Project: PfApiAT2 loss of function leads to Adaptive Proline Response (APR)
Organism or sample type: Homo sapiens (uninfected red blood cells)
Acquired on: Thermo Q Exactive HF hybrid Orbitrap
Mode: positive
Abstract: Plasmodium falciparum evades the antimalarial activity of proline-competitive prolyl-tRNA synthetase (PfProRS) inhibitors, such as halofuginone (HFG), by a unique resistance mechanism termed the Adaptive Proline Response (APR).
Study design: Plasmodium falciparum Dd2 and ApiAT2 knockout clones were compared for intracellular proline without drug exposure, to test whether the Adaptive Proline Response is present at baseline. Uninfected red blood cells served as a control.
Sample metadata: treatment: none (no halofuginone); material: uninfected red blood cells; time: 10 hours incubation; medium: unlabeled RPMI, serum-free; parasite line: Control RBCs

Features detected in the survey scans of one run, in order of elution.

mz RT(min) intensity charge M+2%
89.107 9.56 5.5e5 - -
84.081 9.56 5.2e5 - -
72.081 9.57 1.9e6 - -
83.060 9.57 4.4e5 - -
129.102 9.57 3.9e5 - -
72.081 9.59 1.4e6 - -
187.218 9.59 2.4e5 - -
186.213 9.60 4.2e5 - -
431.133 9.61 6.5e5 - -
186.230 9.62 4.5e5 - -
214.079 9.63 3.6e5 - -
187.218 9.65 2.4e5 - -
431.634 9.65 3.8e5 - -
104.107 9.66 1.1e6 - -
186.213 9.68 4.7e5 - -
230.152 9.68 4.6e5 - -
83.060 9.68 4.5e5 - -
118.065 9.68 7.6e5 - -
102.128 9.68 7.6e5 - -
251.136 9.68 2.4e5 - -
186.213 9.69 4.7e5 - -
186.229 9.70 5.0e5 - -
72.081 9.70 3.3e5 - -
187.218 9.70 2.4e5 - -
141.066 9.71 2.9e5 - -
167.013 9.73 1.2e6 - -
123.056 9.73 2.7e5 - -
310.062 9.73 5.9e5 1 -
294.088 9.73 2.7e5 1 -
272.106 9.75 7.8e5 1 -
166.083 9.77 2.6e5 - -
124.087 9.77 9.1e5 - -
132.102 9.78 6.3e5 - -
186.213 9.78 4.8e5 - -
132.102 9.80 7.1e5 1 -
163.133 9.82 1.6e6 - -
102.128 9.82 8.2e5 - -
118.065 9.84 7.5e5 - -
187.218 9.84 2.8e5 - -
72.081 9.84 2.6e5 - -
203.175 9.84 2.3e5 - -
144.102 9.85 2.1e6 - -
186.230 9.85 5.2e5 - -
407.624 9.86 3.6e5 - -
161.128 9.86 6.6e5 1 -
408.632 9.88 9.2e5 - -
215.088 9.88 2.6e5 - -
178.086 9.89 9.4e5 - -
72.081 9.89 2.7e5 - -
265.111 9.90 4.6e5 1 -
409.133 9.90 2.7e5 - -
174.160 9.90 3.9e5 - -
408.130 9.91 2.0e6 - -
186.213 9.91 5.0e5 - -
146.165 9.92 2.0e6 - -
102.128 9.93 7.7e5 - -
407.122 9.93 7.2e5 - -
118.065 9.93 6.6e5 - -
186.215 9.93 5.7e5 - -
203.150 9.95 1.6e6 1 -
72.081 9.95 2.7e5 - -
124.087 9.97 8.1e5 - -
143.997 9.97 5.6e5 - -
149.023 9.97 4.3e5 - -
84.960 9.98 6.1e5 - -
187.218 9.98 3.0e5 - -
72.081 9.98 2.5e5 - -
111.039 9.99 8.5e5 - -
122.547 9.99 4.2e5 - -
102.128 10.00 7.0e5 - -
144.102 10.01 7.6e5 - -
83.060 10.01 3.7e5 - -
188.175 10.01 1.9e6 1 -
124.087 10.01 7.4e5 - -
187.218 10.01 2.4e5 - -
146.165 10.04 2.3e6 - -
223.634 10.09 2.4e5 2 -
104.107 10.10 6.7e5 - -
102.128 10.11 7.3e5 - -
144.102 10.11 6.6e5 - -
242.152 10.11 3.1e5 - -
186.213 10.11 4.7e5 - -
83.060 10.12 3.9e5 - -
244.111 10.13 2.0e6 1 5
282.067 10.13 6.3e5 1 12
72.081 10.13 2.5e5 - -
118.065 10.13 7.9e5 - -
200.121 10.13 2.5e5 - -
184.133 10.14 6.3e5 1 -
187.218 10.16 2.4e5 - -
102.128 10.20 6.8e5 - -
186.215 10.21 5.7e5 - -
187.218 10.22 2.8e5 - -
129.139 10.22 2.6e5 - -
124.087 10.23 7.5e5 - -
186.214 10.23 5.1e5 - -
132.077 10.26 7.0e5 1 -
187.218 10.29 2.5e5 - -
125.986 10.32 1.5e6 - -
102.128 10.32 7.5e5 - -
